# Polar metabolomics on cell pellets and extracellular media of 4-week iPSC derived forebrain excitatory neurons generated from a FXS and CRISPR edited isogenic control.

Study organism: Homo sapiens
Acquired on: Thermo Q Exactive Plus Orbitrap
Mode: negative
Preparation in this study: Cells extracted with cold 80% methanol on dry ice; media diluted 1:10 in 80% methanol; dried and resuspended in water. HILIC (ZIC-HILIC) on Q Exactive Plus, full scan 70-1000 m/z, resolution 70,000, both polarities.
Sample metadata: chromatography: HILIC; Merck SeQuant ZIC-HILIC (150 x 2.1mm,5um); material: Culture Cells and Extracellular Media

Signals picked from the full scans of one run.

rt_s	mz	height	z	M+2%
509	191.093	7.0e5	-	-
509	135.030	6.9e5	-	-
509	151.050	6.7e5	-	-
509	158.071	6.7e5	-	-
509	155.035	6.7e5	-	-
509	160.062	6.5e5	-	-
509	193.073	6.4e5	-	-
509	94.003	6.4e5	-	-
509	164.082	6.3e5	-	-
509	165.077	6.2e5	-	-
509	162.078	6.1e5	-	-
509	158.035	6.1e5	-	-
509	142.040	6.1e5	-	-
509	110.024	6.0e5	-	-
509	199.062	6.0e5	-	-
509	243.100	6.0e5	-	-
509	230.105	5.9e5	-	-
509	140.046	5.9e5	-	-
509	169.051	5.8e5	-	-
509	199.073	5.7e5	-	-
509	143.035	5.7e5	-	-
509	135.067	5.6e5	-	-
509	239.105	5.6e5	-	-
509	226.073	5.5e5	-	-
509	241.084	5.5e5	-	-
509	135.019	5.4e5	-	-
509	100.039	5.4e5	-	-
509	203.057	5.3e5	-	-
509	255.100	5.3e5	-	-
509	229.084	5.1e5	-	-
509	185.046	5.1e5	-	-
509	177.041	5.1e5	-	-
509	176.082	5.0e5	-	-
509	182.047	5.0e5	-	-
509	149.035	4.9e5	-	-
509	137.046	4.8e5	-	-
509	170.046	4.8e5	-	-
509	180.077	4.7e5	-	-
509	115.029	4.7e5	-	-
509	232.084	4.7e5	-	-
509	176.057	4.6e5	-	-
509	188.094	4.6e5	-	-
509	117.045	4.6e5	-	-
509	127.050	4.6e5	-	-
509	176.046	4.6e5	-	-
509	240.089	4.5e5	-	-
509	218.068	4.4e5	-	-
509	215.093	4.4e5	-	-
509	190.062	4.3e5	-	-
509	207.088	4.3e5	-	-
509	213.078	4.2e5	-	-
509	212.057	4.1e5	-	-
509	242.105	4.1e5	-	-
509	144.019	4.1e5	-	-
509	217.073	4.0e5	-	-
509	98.035	4.0e5	-	-
509	253.085	3.9e5	-	-
509	126.030	3.8e5	-	-
509	224.094	3.7e5	-	-
509	219.089	3.7e5	-	-
509	223.074	3.7e5	-	-
509	257.116	3.7e5	-	-
509	269.116	3.6e5	-	-
509	230.068	3.5e5	-	-
509	227.105	3.4e5	-	-
509	220.084	3.4e5	-	-
509	187.073	3.4e5	-	-
509	97.003	3.4e5	-	-
509	218.104	3.4e5	-	-
509	201.089	3.4e5	-	-
509	189.041	3.3e5	-	-
509	246.100	3.3e5	-	-
509	251.105	3.3e5	-	-
509	252.101	3.2e5	-	-
509	153.030	3.1e5	-	-
509	187.098	3.0e5	-	-
509	197.083	2.9e5	-	-
509	119.035	2.9e5	-	-
509	108.032	2.8e5	-	-
509	100.003	2.8e5	-	-
509	264.101	2.8e5	-	-
509	197.058	2.8e5	-	-
509	108.043	2.8e5	-	-
509	155.045	2.7e5	-	-
509	282.111	2.6e5	-	-
509	174.041	2.6e5	-	-
509	215.057	2.6e5	-	-
509	182.056	2.6e5	-	-
509	217.084	2.5e5	-	-
509	84.019	2.5e5	-	-
509	249.090	2.4e5	-	-
509	229.073	2.4e5	-	-
509	234.100	2.4e5	-	-
509	137.071	2.4e5	-	-
509	188.046	2.4e5	-	-
509	214.109	2.4e5	-	-
509	178.073	2.4e5	-	-
509	195.067	2.3e5	-	-
509	153.066	2.3e5	-	-
509	278.116	2.3e5	-	-
509	239.069	2.3e5	-	-
509	206.068	2.3e5	-	-
509	204.052	2.2e5	-	-
509	231.100	2.2e5	-	-
509	125.071	2.2e5	-	-
509	180.041	2.2e5	-	-
509	129.045	2.2e5	-	-
509	215.105	2.2e5	-	-
509	259.095	2.2e5	-	-
509	240.100	2.2e5	-	-
509	216.052	2.2e5	-	-
509	127.014	2.1e5	-	-
509	238.085	2.1e5	-	-
509	242.068	2.1e5	-	-
509	254.105	2.1e5	-	-
509	226.110	2.0e5	-	-
509	126.018	2.0e5	-	-
509	209.068	2.0e5	-	-
509	192.089	2.0e5	-	-
509	222.078	2.0e5	-	-
509	119.048	2.0e5	-	-
509	257.080	2.0e5	-	-
509	256.084	1.9e5	-	-
509	269.080	1.9e5	-	-
509	211.062	1.9e5	-	-
509	168.077	1.9e5	-	-
509	152.082	1.9e5	-	-
509	270.111	1.9e5	-	-
509	285.111	1.9e5	-	-
509	96.044	1.9e5	-	-
509	164.057	1.8e5	-	-
509	224.058	1.8e5	-	-
509	192.041	1.8e5	-	-
509	85.039	1.8e5	-	-
509	174.030	1.7e5	-	-
509	201.041	1.7e5	-	-
509	199.098	1.7e5	-	-
509	208.062	1.7e5	-	-
509	176.093	1.7e5	-	-
509	235.074	1.6e5	-	-
509	203.068	1.6e5	-	-
509	185.057	1.6e5	-	-
509	260.079	1.6e5	-	-
509	156.041	1.6e5	-	-
509	225.078	1.6e5	-	-
509	248.079	1.6e5	-	-
509	179.093	1.6e5	-	-
509	235.084	1.6e5	-	-
509	276.101	1.6e5	-	-
509	243.089	1.5e5	-	-
509	283.095	1.5e5	-	-
509	283.132	1.5e5	-	-
509	254.116	1.5e5	-	-
509	197.046	1.5e5	-	-
509	284.127	1.5e5	-	-
509	103.029	1.5e5	-	-
509	207.052	1.5e5	-	-
509	279.100	1.4e5	-	-
509	112.003	1.4e5	-	-
509	245.080	1.4e5	-	-
509	96.019	1.4e5	-	-
509	233.068	1.4e5	-	-
509	266.080	1.3e5	-	-
509	256.121	1.3e5	-	-
509	305.127	1.3e5	-	-
509	233.104	1.3e5	-	-
509	297.111	1.3e5	-	-
509	307.106	1.3e5	-	-
509	290.116	1.3e5	-	-
509	248.115	1.3e5	-	-
509	245.104	1.3e5	-	-
509	265.121	1.2e5	-	-
509	292.096	1.2e5	-	-
509	262.095	1.2e5	-	-
509	299.127	1.2e5	-	-
509	270.100	1.2e5	-	-
509	271.132	1.2e5	-	-
509	223.083	1.1e5	-	-
509	287.127	1.1e5	-	-
509	232.120	1.1e5	-	-
509	280.132	1.1e5	-	-
509	231.981	1.1e5	-	-
509	247.084	1.0e5	-	-
511	172.051	4.6e5	-	-
511	162.030	4.4e5	-	-
511	267.100	4.0e5	-	-
511	244.084	3.5e5	-	-
511	192.077	2.9e5	-	-
511	144.027	2.8e5	-	-
511	215.068	2.7e5	-	-
511	149.082	2.5e5	-	-
511	181.051	2.5e5	-	-
511	141.020	2.5e5	-	-
511	221.104	2.4e5	-	-
511	271.095	2.4e5	-	-
511	170.072	2.3e5	-	-
511	194.057	2.1e5	-	-
511	273.111	2.1e5	-	-
511	231.089	2.0e5	-	-
511	294.112	1.9e5	-	-
511	226.085	1.8e5	-	-
511	156.031	1.7e5	-	-
511	280.096	1.6e5	-	-
511	167.045	1.6e5	-	-
511	244.120	1.6e5	-	-
511	252.089	1.3e5	1	11
511	324.122	1.2e5	-	-
511	312.122	1.1e5	-	-
511	247.095	1.1e5	-	-
511	303.069	9.7e4	-	-
511	320.127	9.1e4	-	-
511	251.069	9.1e4	-	-
511	242.080	8.7e4	-	-
512	128.071	1.5e5	-	-
512	227.094	1.4e5	-	-
512	275.024	1.3e5	-	-
512	253.030	1.3e5	-	-
512	308.127	1.2e5	-	-
512	229.109	8.7e4	-	-
512	258.111	8.0e4	-	-
512	249.099	7.6e4	-	-
512	247.034	9.8e4	-	-
513	446.152	5.0e5	-	-
513	76.003	4.8e5	-	-
513	72.008	4.1e5	-	-
513	76.987	3.3e5	-	-
513	231.048	2.3e5	-	-
513	84.027	2.3e5	-	-
513	284.099	1.9e5	-	-
513	155.058	1.5e5	-	-
513	154.025	1.3e5	-	-
513	380.067	1.1e5	-	-
513	358.072	1.1e5	-	-
513	336.091	9.6e4	1	-
513	162.041	8.9e4	-	-
513	229.092	7.9e4	-	-
513	254.080	7.8e4	-	-
513	315.025	7.6e4	-	-
515	146.045	4.2e5	-	-
515	141.030	3.3e5	-	-
515	258.100	2.9e5	-	-
515	253.121	2.0e5	-	-
515	221.068	1.8e5	-	-
515	358.085	1.7e5	-	-
515	260.116	1.6e5	-	-
515	272.116	1.5e5	-	-
515	205.109	1.5e5	-	-
515	84.044	1.4e5	-	-
515	236.094	1.4e5	1	-
515	285.987	1.4e5	-	-
515	232.120	1.4e5	-	-
515	241.121	1.3e5	-	-
515	148.087	1.2e5	-	-
515	245.104	1.2e5	-	-
515	250.094	1.1e5	-	-
515	279.111	1.1e5	-	-
515	236.079	1.0e5	-	-
515	274.095	9.9e4	-	-
515	234.063	9.9e4	-	-
515	298.106	9.8e4	-	-
515	267.111	9.5e4	-	-
515	261.111	9.0e4	-	-
515	292.132	8.9e4	-	-
515	291.112	8.8e4	-	-
515	293.116	8.8e4	-	-
516	253.042	3.0e5	-	-
516	217.064	1.8e5	-	-
516	239.040	1.4e5	-	-
516	355.978	1.1e5	-	-
516	337.968	9.5e4	-	-
516	447.155	7.9e4	-	-
516	279.998	7.7e4	-	-
517	279.000	1.2e5	-	-
518	189.012	2.1e5	-	-
518	170.996	1.9e5	-	-
519	144.014	1.5e5	-	-
519	166.009	1.4e5	-	-
519	170.072	1.2e5	-	-
519	204.078	9.2e4	-	-
519	184.007	8.6e4	-	-
519	145.040	8.2e4	-	-
521	134.046	4.9e5	-	-
521	117.020	4.0e5	-	-
521	139.062	9.5e4	-	-
521	179.093	8.3e4	-	-
522	143.070	1.8e5	-	-
522	131.081	1.4e5	-	-
522	216.052	1.3e5	-	-
522	146.024	1.2e5	-	-
522	112.003	1.2e5	-	-
522	93.027	1.1e5	-	-
522	174.030	1.0e5	-	-
522	231.981	9.6e4	-	-
522	163.069	8.9e4	-	-
522	190.081	8.0e4	-	-
523	144.066	1.4e5	-	-
523	174.088	1.2e5	-	-
523	154.086	9.4e4	-	-
523	91.049	9.2e4	-	-
523	245.075	7.7e4	-	-
525	132.029	3.7e5	-	-
525	241.121	9.6e4	-	-
526	176.043	3.9e5	-	-
528	232.925	3.3e5	-	-
528	216.036	1.6e5	-	-
528	111.008	8.5e4	-	-
529	117.020	4.4e5	-	-
529	109.003	1.3e5	-	-
529	85.039	9.2e4	-	-
529	121.003	8.4e4	-	-
529	179.093	8.3e4	-	-
529	84.044	7.8e4	-	-
531	173.957	2.4e5	-	-
531	140.965	9.2e4	-	-
531	194.038	8.6e4	-	-
532	122.966	1.2e5	-	-
532	208.934	1.2e5	-	-
532	124.059	7.8e4	-	-
534	154.946	7.1e5	-	-
534	121.029	3.8e5	-	-
534	123.044	1.2e5	-	-
534	156.943	1.0e5	-	-
534	258.921	7.6e4	-	-
535	180.957	1.7e5	-	-
536	174.954	1.8e5	-	-
536	234.063	1.0e5	-	-
536	265.121	9.8e4	-	-
536	103.029	9.2e4	-	-
536	246.930	8.4e4	-	-
536	228.205	7.9e4	-	-
536	226.093	7.6e4	-	-
536	129.018	7.6e4	-	-
538	116.927	7.8e4	-	-
538	158.126	7.7e4	-	-
539	87.007	6.7e5	-	-
539	294.084	2.2e5	-	-
541	117.020	5.6e5	-	-
541	209.068	1.4e5	-	-
541	279.100	9.8e4	-	-
541	232.120	9.5e4	-	-
541	297.244	8.5e4	-	-
542	162.959	3.3e5	-	-
542	74.992	2.0e5	-	-
542	195.051	1.4e5	-	-
542	119.048	1.1e5	-	-
542	185.057	1.0e5	-	-
542	140.965	1.0e5	-	-
544	121.028	4.2e5	-	-
544	220.084	2.6e5	-	-
544	264.101	1.7e5	-	-
544	228.932	1.6e5	-	-
544	216.052	1.4e5	-	-
544	122.966	1.3e5	-	-
544	136.039	1.3e5	-	-
544	241.121	1.1e5	-	-
544	265.085	1.1e5	-	-
544	235.083	1.0e5	-	-
544	263.105	9.5e4	-	-
544	284.127	9.4e4	-	-
544	310.106	8.6e4	-	-
544	228.053	8.3e4	-	-
544	247.084	8.2e4	-	-
544	260.079	8.0e4	-	-
544	289.106	7.8e4	-	-
544	280.132	7.6e4	-	-
545	110.043	7.1e5	-	-
545	76.003	6.1e5	-	-
545	135.067	5.6e5	-	-
545	98.035	4.8e5	-	-
545	143.035	4.7e5	-	-
545	137.046	4.5e5	-	-
545	115.014	4.5e5	-	-
545	79.029	4.0e5	-	-
545	97.003	3.5e5	-	-
545	76.987	3.2e5	-	-
545	115.050	3.1e5	-	-
545	126.030	2.9e5	-	-
545	182.056	2.7e5	-	-
545	84.019	2.7e5	-	-
545	73.016	2.5e5	-	-
545	126.019	2.4e5	-	-
545	106.036	2.4e5	-	-
545	164.057	2.2e5	-	-
545	124.014	2.1e5	-	-
545	167.057	2.1e5	-	-
545	152.082	2.0e5	-	-
545	127.014	1.9e5	-	-
545	195.067	1.8e5	-	-
545	84.044	1.6e5	-	-
545	214.109	1.6e5	-	-
545	112.003	1.2e5	-	-
545	140.034	1.1e5	-	-
545	101.034	1.0e5	-	-
546	140.046	7.2e5	-	-
546	205.073	7.1e5	-	-
546	164.082	7.0e5	-	-
546	132.019	6.8e5	-	-
546	147.030	6.8e5	-	-
546	104.024	5.9e5	-	-
546	151.062	5.8e5	-	-
